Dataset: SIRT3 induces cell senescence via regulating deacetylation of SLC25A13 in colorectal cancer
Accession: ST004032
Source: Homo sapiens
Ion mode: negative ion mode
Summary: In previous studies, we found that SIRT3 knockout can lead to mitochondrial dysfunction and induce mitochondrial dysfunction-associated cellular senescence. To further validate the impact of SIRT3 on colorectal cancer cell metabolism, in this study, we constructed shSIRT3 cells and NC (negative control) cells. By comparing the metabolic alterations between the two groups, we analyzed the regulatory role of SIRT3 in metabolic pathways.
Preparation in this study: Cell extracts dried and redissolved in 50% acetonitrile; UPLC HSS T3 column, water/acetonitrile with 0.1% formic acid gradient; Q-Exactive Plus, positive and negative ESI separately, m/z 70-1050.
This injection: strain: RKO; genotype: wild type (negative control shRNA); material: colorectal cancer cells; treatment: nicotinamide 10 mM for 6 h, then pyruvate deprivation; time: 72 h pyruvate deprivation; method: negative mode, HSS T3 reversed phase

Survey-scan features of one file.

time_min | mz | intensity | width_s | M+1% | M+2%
1.28 | 166.834 | 1.9e5 | 11 | - | -
1.28 | 246.914 | 1.8e5 | 12 | - | -
1.29 | 465.698 | 2.6e5 | 9 | - | -
1.29 | 171.018 | 2.5e5 | 15 | - | -
1.29 | 430.939 | 2.4e5 | 13 | - | -
1.29 | 604.018 | 1.8e5 | 9 | - | -
1.29 | 322.977 | 1.7e5 | 12 | - | -
1.31 | 467.713 | 5.0e5 | 9 | - | -
1.31 | 197.901 | 3.3e5 | 9 | - | -
1.31 | 467.695 | 3.2e5 | 7 | - | -
1.31 | 197.799 | 3.1e5 | 15 | - | -
1.31 | 163.023 | 2.3e5 | 16 | - | -
1.31 | 465.716 | 2.3e5 | 7 | - | -
1.31 | 322.070 | 1.9e5 | 17 | - | -
1.31 | 302.100 | 1.8e5 | 9 | - | -
1.31 | 208.945 | 1.7e5 | 9 | - | -
1.31 | 122.031 | 1.7e5 | 11 | - | -
1.33 | 484.060 | 6.1e5 | 9 | - | -
1.33 | 221.901 | 5.8e5 | 13 | - | -
1.33 | 469.710 | 4.7e5 | 9 | - | -
1.33 | 283.901 | 3.0e5 | 14 | - | -
1.33 | 399.044 | 2.6e5 | 21 | - | -
1.33 | 408.975 | 2.1e5 | 8 | - | -
1.33 | 227.893 | 2.1e5 | 8 | - | -
1.33 | 222.914 | 2.1e5 | 15 | - | -
1.33 | 582.036 | 1.9e5 | 7 | - | -
1.33 | 346.975 | 1.8e5 | 5 | - | -
1.33 | 325.069 | 1.7e5 | 9 | - | -
1.33 | 332.980 | 1.6e5 | 7 | - | -
1.34 | 462.078 | 9.7e5 | 9 | 18 | -
1.34 | 118.997 | 4.3e5 | 11 | - | -
1.34 | 295.851 | 4.0e5 | 8 | - | -
1.34 | 223.898 | 2.0e5 | 11 | - | -
1.34 | 154.994 | 1.6e5 | 4 | - | -
1.36 | 289.016 | 2.1e6 | 8 | 9 | -
1.36 | 127.013 | 1.5e6 | 13 | - | -
1.36 | 257.878 | 8.8e5 | 10 | - | -
1.36 | 215.867 | 7.5e5 | 13 | - | -
1.36 | 259.875 | 6.2e5 | 9 | - | -
1.36 | 217.864 | 4.8e5 | 14 | - | -
1.36 | 293.854 | 4.3e5 | 10 | - | -
1.36 | 201.000 | 4.2e5 | 10 | - | -
1.36 | 187.872 | 2.4e5 | 13 | - | -
1.36 | 231.862 | 2.1e5 | 10 | - | -
1.36 | 203.843 | 1.9e5 | 15 | - | -
1.36 | 191.975 | 1.8e5 | 7 | - | -
1.36 | 99.043 | 1.6e5 | 26 | - | -
1.37 | 209.832 | 1.0e6 | 18 | - | -
1.37 | 225.896 | 5.8e5 | 10 | - | -
1.37 | 135.017 | 5.0e5 | 9 | - | -
1.37 | 302.048 | 3.3e5 | 10 | - | -
1.37 | 420.020 | 3.2e5 | 10 | - | -
1.37 | 244.990 | 3.0e5 | 7 | - | -
1.37 | 189.869 | 2.3e5 | 10 | - | -
1.37 | 376.046 | 2.1e5 | 9 | - | -
1.37 | 245.076 | 1.9e5 | 10 | - | -
1.37 | 145.085 | 1.8e5 | 19 | - | -
1.37 | 170.942 | 1.8e5 | 8 | - | -
1.37 | 199.898 | 1.7e5 | 5 | - | -
1.37 | 109.039 | 1.6e5 | 10 | - | -
1.37 | 346.020 | 1.6e5 | 8 | - | -
1.39 | 217.990 | 6.7e5 | 10 | - | -
1.39 | 235.925 | 4.6e5 | 10 | - | -
1.39 | 273.826 | 4.5e5 | 4 | - | -
1.39 | 380.002 | 3.6e5 | 9 | - | -
1.39 | 246.977 | 2.7e5 | 10 | - | -
1.39 | 222.982 | 2.0e5 | 8 | - | -
1.39 | 629.126 | 1.8e5 | 9 | - | -
1.39 | 212.031 | 1.7e5 | 11 | - | -
1.40 | 116.927 | 1.1e6 | 23 | - | -
1.40 | 360.969 | 9.0e5 | 33 | - | -
1.40 | 429.056 | 7.3e5 | 8 | - | -
1.40 | 275.823 | 4.0e5 | 6 | - | -
1.40 | 339.990 | 3.9e5 | 29 | - | -
1.40 | 186.963 | 3.0e5 | 22 | - | -
1.40 | 136.963 | 2.6e5 | 12 | - | -
1.40 | 121.942 | 2.3e5 | 14 | - | -
1.40 | 149.023 | 2.2e5 | 8 | - | -
1.40 | 301.019 | 1.6e5 | 26 | - | -
1.40 | 395.971 | 1.6e5 | 11 | - | -
1.42 | 245.026 | 4.3e5 | 8 | - | -
1.42 | 257.006 | 4.1e5 | 9 | - | -
1.42 | 303.932 | 3.3e5 | 13 | - | -
1.42 | 125.871 | 3.2e5 | 14 | - | -
1.42 | 399.008 | 3.2e5 | 16 | - | -
1.42 | 268.959 | 2.9e5 | 11 | - | -
1.42 | 431.024 | 1.9e5 | 8 | - | -
1.42 | 126.018 | 1.8e5 | 6 | - | -
1.42 | 201.112 | 1.7e5 | 8 | - | -
1.42 | 76.010 | 1.7e5 | 17 | - | -
1.42 | 426.983 | 1.6e5 | 6 | - | -
1.44 | 247.092 | 1.6e6 | 9 | - | -
1.44 | 122.892 | 1.5e6 | 19 | - | -
1.44 | 269.074 | 4.1e5 | 9 | - | -
1.44 | 301.935 | 3.9e5 | 18 | - | -
1.44 | 181.945 | 3.5e5 | 16 | - | -
1.44 | 128.958 | 3.2e5 | 15 | - | -
1.44 | 275.888 | 2.5e5 | 9 | - | -
1.44 | 193.034 | 2.4e5 | 15 | - | -
1.44 | 274.103 | 2.0e5 | 13 | - | -
1.44 | 161.855 | 1.9e5 | 6 | - | -
1.44 | 401.989 | 1.7e5 | 9 | - | -
1.45 | 258.996 | 3.7e5 | 11 | - | -
1.45 | 185.080 | 3.7e5 | 26 | - | -
1.45 | 204.940 | 3.1e5 | 9 | - | -
1.45 | 214.032 | 2.3e5 | 9 | - | -
1.45 | 243.097 | 2.2e5 | 9 | - | -
1.45 | 342.058 | 1.8e5 | 14 | - | -
1.45 | 326.983 | 1.7e5 | 8 | - | -
1.45 | 172.060 | 1.6e5 | 26 | - | -
1.45 | 272.928 | 1.6e5 | 8 | - | -
1.45 | 289.925 | 1.6e5 | 6 | - | -
1.45 | 214.896 | 1.6e5 | 5 | - | -
1.47 | 226.977 | 1.2e6 | 8 | - | -
1.47 | 249.865 | 6.1e5 | 15 | - | -
1.47 | 258.059 | 5.6e5 | 8 | - | -
1.47 | 116.070 | 5.3e5 | 16 | - | -
1.47 | 368.998 | 5.2e5 | 28 | - | -
1.47 | 305.019 | 2.6e5 | 5 | - | -
1.47 | 288.988 | 2.4e5 | 4 | - | -
1.47 | 423.079 | 2.2e5 | 6 | - | -
1.47 | 565.045 | 2.1e5 | 11 | - | -
1.47 | 85.028 | 1.9e5 | 18 | - | -
1.49 | 142.049 | 9.0e5 | 63 | - | -
1.49 | 119.945 | 7.6e5 | 31 | - | -
1.49 | 159.858 | 7.3e5 | 16 | - | -
1.49 | 124.889 | 4.6e5 | 18 | - | -
1.49 | 192.032 | 3.5e5 | 11 | - | -
1.49 | 231.022 | 3.3e5 | 7 | - | -
1.49 | 211.892 | 3.1e5 | 11 | - | -
1.49 | 144.028 | 3.0e5 | 16 | - | -
1.49 | 180.916 | 2.7e5 | 6 | - | -
1.49 | 127.868 | 2.6e5 | 11 | - | -
1.50 | 89.019 | 2.0e6 | 5 | - | -
1.50 | 269.024 | 7.9e5 | 19 | - | -
1.50 | 89.018 | 7.1e5 | 7 | - | -
1.50 | 166.016 | 5.2e5 | 13 | - | -
1.50 | 224.998 | 4.9e5 | 12 | - | -
1.50 | 214.969 | 4.0e5 | 8 | - | -
1.50 | 162.955 | 2.9e5 | 7 | - | -
1.50 | 413.034 | 2.8e5 | 12 | - | -
1.50 | 276.969 | 2.7e5 | 8 | - | -
1.52 | 157.861 | 1.1e6 | 18 | - | -
1.52 | 223.917 | 8.2e5 | 24 | - | -
1.52 | 251.862 | 5.0e5 | 16 | - | -
1.52 | 449.018 | 2.1e5 | 10 | - | -
1.52 | 201.032 | 1.6e5 | 6 | - | -
1.53 | 129.017 | 1.1e6 | 46 | - | -
1.53 | 217.882 | 4.3e5 | 19 | - | -
1.53 | 215.008 | 3.3e5 | 23 | - | -
1.53 | 158.013 | 3.3e5 | 5 | - | -
1.53 | 196.027 | 3.1e5 | 12 | - | -
1.53 | 518.083 | 3.0e5 | 13 | - | -
1.53 | 189.032 | 2.9e5 | 6 | - | -
1.53 | 266.941 | 2.8e5 | 5 | - | -
1.53 | 172.984 | 2.4e5 | 6 | - | -
1.55 | 635.140 | 5.5e5 | 25 | - | -
1.55 | 380.014 | 5.3e5 | 26 | - | -
1.55 | 613.158 | 5.2e5 | 20 | - | -
1.55 | 354.060 | 3.5e5 | 6 | - | -
1.55 | 770.995 | 3.0e5 | 5 | - | -
1.55 | 935.135 | 2.9e5 | 6 | - | -
1.55 | 180.919 | 2.8e5 | 11 | - | -
1.55 | 418.052 | 2.6e5 | 6 | - | -
1.55 | 696.040 | 2.5e5 | 13 | - | -
1.55 | 208.972 | 2.5e5 | 14 | - | -
1.55 | 226.047 | 2.4e5 | 5 | - | -
1.55 | 339.068 | 2.3e5 | 9 | - | -
1.56 | 232.969 | 4.4e5 | 16 | - | -
1.56 | 309.975 | 3.3e5 | 7 | - | -
1.56 | 203.041 | 3.1e5 | 8 | - | -
1.56 | 630.058 | 2.8e5 | 5 | - | -
1.56 | 337.012 | 2.6e5 | 5 | - | -
1.56 | 249.972 | 2.2e5 | 9 | - | -
1.58 | 130.049 | 7.3e5 | 45 | - | -
1.58 | 239.911 | 4.3e5 | 18 | - | -
1.58 | 364.081 | 4.1e5 | 8 | - | -
1.58 | 313.050 | 3.6e5 | 12 | - | -
1.58 | 358.089 | 3.5e5 | 6 | - | -
1.58 | 231.044 | 2.5e5 | 6 | - | -
1.59 | 322.113 | 1.3e6 | 6 | - | -
1.59 | 332.960 | 9.6e5 | 13 | - | -
1.59 | 275.087 | 8.8e5 | 12 | - | -
1.59 | 229.047 | 6.9e5 | 7 | - | -
1.59 | 239.076 | 6.3e5 | 10 | - | -
1.59 | 302.030 | 5.8e5 | 8 | - | -
1.59 | 247.975 | 5.2e5 | 16 | - | -
1.59 | 343.980 | 4.9e5 | 15 | - | -
1.59 | 267.943 | 4.1e5 | 19 | - | -
1.59 | 328.078 | 3.8e5 | 11 | - | -
1.59 | 283.102 | 3.7e5 | 10 | - | -
1.59 | 141.911 | 2.5e5 | 8 | - | -
1.59 | 325.043 | 2.1e5 | 5 | - | -
1.61 | 200.964 | 7.1e5 | 34 | - | -
1.61 | 234.974 | 4.8e5 | 16 | - | -
1.61 | 231.097 | 3.4e5 | 5 | - | -
1.61 | 141.029 | 3.4e5 | 5 | - | -
1.61 | 225.914 | 3.3e5 | 14 | - | -
1.61 | 314.882 | 2.7e5 | 4 | - | -
1.61 | 211.998 | 2.6e5 | 7 | - | -
1.61 | 316.878 | 2.5e5 | 5 | - | -
1.61 | 117.927 | 2.3e5 | 8 | - | -
1.62 | 203.066 | 4.6e5 | 9 | - | -
1.62 | 156.974 | 3.9e5 | 8 | - | -
1.62 | 234.913 | 3.2e5 | 11 | - | -
1.62 | 278.980 | 2.8e5 | 5 | - | -
1.62 | 140.033 | 2.4e5 | 5 | - | -
1.64 | 229.951 | 7.9e5 | 19 | - | -
1.64 | 299.954 | 4.0e5 | 11 | - | -
1.64 | 173.055 | 3.5e5 | 6 | - | -
1.64 | 197.041 | 2.6e5 | 7 | - | -
1.65 | 158.044 | 1.6e6 | 9 | - | -
1.65 | 217.010 | 8.5e5 | 16 | - | -
1.65 | 186.044 | 7.1e5 | 11 | - | -
1.65 | 178.919 | 6.8e5 | 19 | - | -
1.65 | 229.971 | 6.7e5 | 16 | - | -
1.65 | 123.944 | 5.9e5 | 4 | - | -
1.65 | 187.020 | 5.5e5 | 10 | - | -
1.65 | 224.077 | 5.3e5 | 7 | - | -
1.65 | 270.000 | 3.6e5 | 9 | - | -
1.65 | 187.859 | 3.0e5 | 5 | - | -
1.65 | 110.023 | 2.6e5 | 7 | - | -
1.65 | 112.988 | 2.1e5 | 8 | - | -
1.67 | 262.055 | 1.6e6 | 10 | 6 | -
1.67 | 330.042 | 8.7e5 | 12 | - | -
1.67 | 227.972 | 8.2e5 | 14 | - | -
1.67 | 187.107 | 7.9e5 | 9 | - | -
1.67 | 119.033 | 6.6e5 | 6 | - | -
1.67 | 232.974 | 6.1e5 | 17 | - | -
1.67 | 310.881 | 6.0e5 | 14 | - | -
1.67 | 308.884 | 5.8e5 | 12 | - | -
1.67 | 275.987 | 5.7e5 | 11 | - | -
1.67 | 124.999 | 5.5e5 | 19 | - | -
1.67 | 170.022 | 4.9e5 | 8 | - | -
1.67 | 265.958 | 4.2e5 | 8 | - | -
1.67 | 263.007 | 4.2e5 | 14 | - | -
1.67 | 328.960 | 4.1e5 | 9 | - | -
1.67 | 244.967 | 3.6e5 | 6 | - | -
1.67 | 171.064 | 3.4e5 | 5 | - | -
1.67 | 306.934 | 3.0e5 | 8 | - | -
1.67 | 267.955 | 2.8e5 | 5 | - | -
1.67 | 203.013 | 2.7e5 | 11 | - | -
1.67 | 75.007 | 2.7e5 | 6 | - | -
1.67 | 248.039 | 1.7e5 | 6 | - | -
1.67 | 94.028 | 1.6e5 | 7 | - | -
1.68 | 207.999 | 1.4e6 | 13 | - | -
1.68 | 179.054 | 1.3e6 | 7 | - | -
1.68 | 151.037 | 1.2e6 | 11 | - | -
1.68 | 248.018 | 8.3e5 | 10 | - | -
1.68 | 155.008 | 6.7e5 | 16 | - | -
1.68 | 243.976 | 3.6e5 | 8 | - | -
1.68 | 241.972 | 3.4e5 | 6 | - | -
1.68 | 406.976 | 2.8e5 | 5 | - | -
1.68 | 404.997 | 1.8e5 | 10 | - | -
1.70 | 116.927 | 1.4e6 | 29 | - | -
1.70 | 188.947 | 5.1e5 | 19 | - | -
1.70 | 332.108 | 4.5e5 | 12 | - | -
1.70 | 320.013 | 3.8e5 | 12 | - | -
1.70 | 277.983 | 2.5e5 | 12 | - | -
1.70 | 121.942 | 1.7e5 | 11 | - | -
1.70 | 336.112 | 1.6e5 | 6 | - | -
1.71 | 129.017 | 1.1e6 | 11 | - | -
1.71 | 174.000 | 8.8e5 | 22 | - | -
1.71 | 149.032 | 4.6e5 | 14 | - | -
1.71 | 89.014 | 3.2e5 | 13 | - | -
1.71 | 435.040 | 3.0e5 | 9 | - | -
1.71 | 125.022 | 2.9e5 | 55 | - | -
1.71 | 301.090 | 2.8e5 | 6 | - | -
1.71 | 91.029 | 2.0e5 | 8 | - | -
1.71 | 241.070 | 1.9e5 | 11 | - | -
1.73 | 127.013 | 1.8e6 | 31 | - | -
1.73 | 201.050 | 9.8e5 | 14 | - | -
1.73 | 209.996 | 4.9e5 | 13 | - | -
1.73 | 166.035 | 4.3e5 | 9 | - | -
1.73 | 240.048 | 4.1e5 | 16 | - | -
1.73 | 374.003 | 3.9e5 | 6 | - | -
1.73 | 165.027 | 3.3e5 | 9 | - | -
1.75 | 479.106 | 1.3e6 | 14 | 21 | -
1.75 | 196.046 | 1.3e6 | 12 | - | -
1.75 | 336.991 | 1.2e6 | 10 | - | -
1.75 | 164.037 | 1.1e6 | 25 | - | -
1.75 | 363.097 | 1.0e6 | 9 | - | -
1.75 | 779.102 | 1.0e6 | 12 | 28 | -
1.75 | 335.108 | 1.0e6 | 17 | - | -
1.75 | 213.036 | 6.7e5 | 10 | - | -
1.75 | 134.893 | 4.8e5 | 11 | - | -
1.75 | 99.924 | 4.4e5 | 18 | - | -
1.75 | 323.072 | 3.3e5 | 6 | - | -
1.75 | 279.083 | 3.3e5 | 7 | - | -
1.75 | 107.034 | 3.2e5 | 10 | - | -
1.75 | 374.068 | 3.1e5 | 12 | - | -
1.75 | 465.969 | 2.7e5 | 5 | - | -
1.75 | 245.973 | 2.6e5 | 9 | - | -
1.75 | 219.050 | 2.2e5 | 5 | - | -
1.75 | 149.980 | 2.0e5 | 7 | - | -
1.76 | 233.945 | 1.1e6 | 27 | - | -
1.76 | 146.964 | 8.5e5 | 26 | - | -
1.76 | 326.962 | 6.1e5 | 10 | - | -
1.76 | 286.016 | 5.7e5 | 9 | - | -
1.76 | 278.054 | 4.9e5 | 9 | - | -
1.76 | 192.021 | 2.6e5 | 8 | - | -
1.76 | 537.064 | 2.5e5 | 10 | - | -
1.76 | 187.014 | 2.5e5 | 8 | - | -
1.76 | 218.981 | 2.4e5 | 6 | - | -
1.76 | 307.033 | 2.3e5 | 16 | - | -
1.76 | 396.947 | 2.2e5 | 6 | - | -
1.78 | 218.028 | 1.0e6 | 10 | - | -
1.78 | 242.077 | 5.4e5 | 6 | - | -
1.78 | 82.952 | 5.0e5 | 34 | - | -
1.78 | 96.836 | 3.6e5 | 8 | - | -
1.78 | 171.018 | 2.7e5 | 20 | - | -
1.78 | 145.012 | 2.3e5 | 14 | - | -
1.78 | 218.065 | 2.1e5 | 8 | - | -
1.78 | 408.004 | 2.1e5 | 9 | - | -
1.78 | 161.019 | 2.0e5 | 5 | - | -
1.78 | 171.945 | 1.8e5 | 17 | - | -
1.78 | 363.020 | 1.8e5 | 13 | - | -
1.78 | 94.979 | 1.7e5 | 7 | - | -
1.79 | 283.050 | 6.0e5 | 19 | - | -
1.79 | 143.008 | 6.0e5 | 12 | - | -
1.79 | 176.055 | 4.9e5 | 14 | - | -
1.79 | 146.995 | 4.4e5 | 11 | - | -
1.79 | 355.074 | 4.2e5 | 15 | - | -
1.79 | 288.082 | 3.3e5 | 10 | - | -
1.79 | 334.939 | 2.2e5 | 12 | - | -
1.79 | 299.092 | 2.1e5 | 4 | - | -
1.79 | 303.016 | 1.7e5 | 12 | - | -
1.79 | 129.029 | 1.7e5 | 6 | - | -
1.81 | 173.019 | 1.1e6 | 14 | - | -
1.81 | 175.023 | 4.1e5 | 14 | - | -
1.81 | 112.015 | 3.8e5 | 12 | - | -
1.81 | 696.041 | 3.0e5 | 11 | - | -
1.81 | 248.113 | 2.8e5 | 11 | - | -
1.81 | 424.074 | 2.8e5 | 10 | - | -
1.81 | 302.098 | 2.8e5 | 18 | - | -
1.81 | 293.044 | 2.8e5 | 11 | - | -
1.81 | 647.061 | 2.5e5 | 11 | - | -
1.81 | 292.965 | 2.1e5 | 5 | - | -
1.81 | 382.982 | 2.0e5 | 10 | - | -
1.81 | 297.952 | 1.8e5 | 5 | - | -
1.81 | 309.101 | 1.8e5 | 11 | - | -
1.81 | 323.008 | 1.8e5 | 9 | - | -
1.81 | 300.084 | 1.7e5 | 11 | - | -
1.83 | 281.053 | 1.9e6 | 17 | - | -
1.83 | 216.030 | 6.6e5 | 7 | - | -
1.83 | 380.985 | 6.2e5 | 13 | - | -
1.83 | 421.004 | 5.7e5 | 15 | - | -
1.83 | 390.114 | 2.7e5 | 9 | - | -
1.83 | 323.046 | 2.2e5 | 16 | - | -
1.83 | 293.973 | 2.1e5 | 7 | - | -
1.83 | 84.949 | 1.9e5 | 8 | - | -
1.83 | 126.005 | 1.9e5 | 7 | - | -
1.84 | 426.021 | 1.5e6 | 42 | - | -
1.84 | 187.071 | 1.2e6 | 13 | - | -
1.84 | 132.866 | 4.2e5 | 15 | - | -
1.84 | 413.022 | 3.0e5 | 7 | - | -
1.84 | 644.027 | 2.3e5 | 5 | - | -
1.84 | 136.861 | 2.2e5 | 5 | - | -
1.84 | 630.058 | 2.0e5 | 12 | - | -
1.84 | 244.058 | 1.8e5 | 19 | - | -
1.84 | 145.024 | 1.7e5 | 11 | - | -
1.84 | 251.862 | 1.6e5 | 10 | - | -
1.86 | 287.052 | 1.2e6 | 16 | - | -
1.86 | 391.014 | 9.5e5 | 12 | - | -
1.86 | 652.091 | 6.1e5 | 12 | - | -
1.86 | 360.050 | 3.3e5 | 16 | - | -
1.86 | 88.039 | 3.2e5 | 8 | - | -
1.86 | 567.095 | 3.1e5 | 14 | - | -
1.86 | 207.835 | 2.7e5 | 14 | - | -
1.86 | 159.028 | 2.0e5 | 7 | - | -
1.86 | 442.986 | 1.8e5 | 20 | - | -
1.86 | 144.028 | 1.8e5 | 12 | - | -
1.87 | 291.082 | 1.6e6 | 12 | 10 | -
1.87 | 134.863 | 2.7e5 | 15 | - | -
1.87 | 193.814 | 1.9e5 | 5 | - | -
1.89 | 245.076 | 1.5e6 | 12 | 13 | -
1.89 | 301.019 | 5.2e5 | 16 | - | -
1.89 | 146.026 | 5.1e5 | 17 | - | -
1.89 | 201.800 | 3.9e5 | 9 | - | -
1.89 | 346.124 | 2.6e5 | 10 | - | -
1.89 | 282.057 | 2.0e5 | 9 | - | -
1.89 | 305.900 | 2.0e5 | 11 | - | -
1.89 | 189.856 | 1.8e5 | 11 | - | -
1.91 | 199.803 | 1.9e6 | 10 | - | -
1.91 | 205.838 | 3.3e5 | 12 | - | -
1.91 | 141.017 | 2.5e5 | 38 | - | -
1.91 | 421.944 | 1.7e5 | 6 | - | -
1.91 | 524.937 | 1.7e5 | 8 | - | -
1.92 | 630.109 | 1.8e6 | 15 | 27 | -
1.92 | 153.029 | 1.5e6 | 16 | - | -
1.92 | 288.876 | 8.6e5 | 10 | - | -
1.92 | 290.873 | 6.8e5 | 10 | - | -
1.92 | 572.125 | 3.3e5 | 11 | - | -
1.92 | 292.870 | 2.8e5 | 13 | - | -
1.92 | 479.143 | 1.9e5 | 11 | - | -
1.92 | 327.022 | 1.9e5 | 7 | - | -
1.92 | 328.040 | 1.6e5 | 8 | - | -
1.94 | 127.013 | 1.3e6 | 4 | - | -
1.94 | 311.048 | 8.3e5 | 15 | - | -
1.94 | 341.038 | 5.7e5 | 18 | - | -
